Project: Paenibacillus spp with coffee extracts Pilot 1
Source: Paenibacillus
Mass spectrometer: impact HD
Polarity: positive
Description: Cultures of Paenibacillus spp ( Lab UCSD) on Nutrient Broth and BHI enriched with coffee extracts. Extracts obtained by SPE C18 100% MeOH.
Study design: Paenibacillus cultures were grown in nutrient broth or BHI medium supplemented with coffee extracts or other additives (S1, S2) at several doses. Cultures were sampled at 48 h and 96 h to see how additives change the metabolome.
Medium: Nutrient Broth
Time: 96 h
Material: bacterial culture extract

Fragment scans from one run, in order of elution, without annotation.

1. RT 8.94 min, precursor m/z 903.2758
> 25 %:
880.2784 880.6130 880.9461 899.6240 899.9594 900.2926 900.6284
≤ 25 %:
861.2648 863.6000 864.0766 881.2785 881.6109 881.9476 899.2918 900.1033 900.8707 900.9607 901.0919 901.2964

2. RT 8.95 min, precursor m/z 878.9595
> 25 %:
117.0571 186.1001 409.2579 438.2791 438.7771 467.2991 495.3149 496.3243 525.3444 525.8528 554.3713 554.8649 583.4019 612.4093 612.9105 641.4325 670.9621 816.5539 838.0682 860.9291 861.2649 861.5953 875.3298 875.5796 875.8232 876.0651 876.3170 876.5760

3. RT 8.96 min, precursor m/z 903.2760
> 25 %:
880.2779 880.6116 880.9460 899.6234 899.9600 900.2925 900.6293
≤ 25 %:
863.8318 881.2791 881.6188 881.9468 899.2951 899.8614 900.1067 900.9600 901.2998

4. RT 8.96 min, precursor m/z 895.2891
> 25 %:
895.2889
≤ 25 %:
99.0421 157.0703 175.1055 186.0999 233.1579 273.1748 342.2082 371.2246 438.2785 447.2864 467.2993 496.3251 525.3482 554.3660 612.4084 612.9155 670.4477 795.5520 808.5490 852.3221 852.5770 852.8216 853.0729 853.5863 860.9199 874.8460 880.6092

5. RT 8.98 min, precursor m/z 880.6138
> 25 %:
880.6121
≤ 25 %:
175.1056 217.0836 409.2580 438.2784 438.7875 447.2835 467.3058 496.3250 525.3455 525.8472 554.3723 554.8710 583.3868 583.8936 612.4150 685.4437 838.5714 860.9281 861.2642 861.6003 861.9384 863.3362 877.8368 878.0925 878.3517 878.5848 879.0698

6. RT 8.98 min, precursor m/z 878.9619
> 25 %:
157.0737 351.2180 380.2377 409.2585 438.2826 467.3055 467.8054 496.3268 496.8268 525.3494 525.8532 554.3642 554.8625 583.3913 670.9662 679.4604 699.4731 831.8054 838.0673 860.9313 861.2637 861.6013 864.0883 875.5823 875.8172 876.0713 876.3257 876.5704

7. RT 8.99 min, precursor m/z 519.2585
> 25 %:
519.2572
≤ 25 %:
104.9571 123.0838 124.0879 132.9546 175.0081 176.0399 186.9724 444.3763 445.3851 447.3921 517.3616 517.4673

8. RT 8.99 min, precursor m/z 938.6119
> 25 %:
880.2786 880.6099 880.9471 881.2806
≤ 25 %:
254.9667 685.4385 860.9232 861.2654 879.9467 881.6185 881.9519 887.6136 899.9572 900.6314 914.2943 914.6313 914.9739

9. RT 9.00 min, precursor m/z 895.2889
> 25 %:
895.2888
≤ 25 %:
117.0584 175.1071 186.0972 215.1237 273.1686 389.2429 409.2552 409.7592 438.2846 496.3262 554.3727 583.3917 612.4075 641.9332 670.4651 679.4614 841.5551 850.3079 852.3309 852.5739 852.8320 853.3304 853.5720 854.5668 874.6212 880.6068 881.2763

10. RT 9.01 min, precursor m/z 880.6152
> 25 %:
880.6135
≤ 25 %:
117.0560 186.0972 380.2367 389.2423 409.2588 438.2817 438.7842 447.2860 467.3069 496.3275 496.8318 525.3490 554.3664 554.8768 612.4133 612.9142 641.4331 685.4422 842.0750 853.5876 860.9335 861.2691 861.5978 861.9356 863.8394 878.0898 878.3516

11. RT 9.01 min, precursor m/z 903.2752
> 25 %:
880.2799 880.6147 880.9467 881.2830 899.6282 899.9618 900.2971 900.6318
≤ 25 %:
863.3415 863.5880 881.6201 881.9499 899.2900 899.8627 900.1116 900.9661 901.2999 901.6324

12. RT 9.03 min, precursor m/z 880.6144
> 25 %:
880.6151
≤ 25 %:
175.1075 217.0818 438.2848 467.3062 496.3263 496.8268 525.3504 554.3717 554.8740 583.3916 612.4161 641.9391 670.4535 795.5419 841.8260 853.5958 860.9328 861.2706 861.5979 861.9315 863.3406 863.5809 877.8500 878.1096 878.3448 878.6005 879.0790
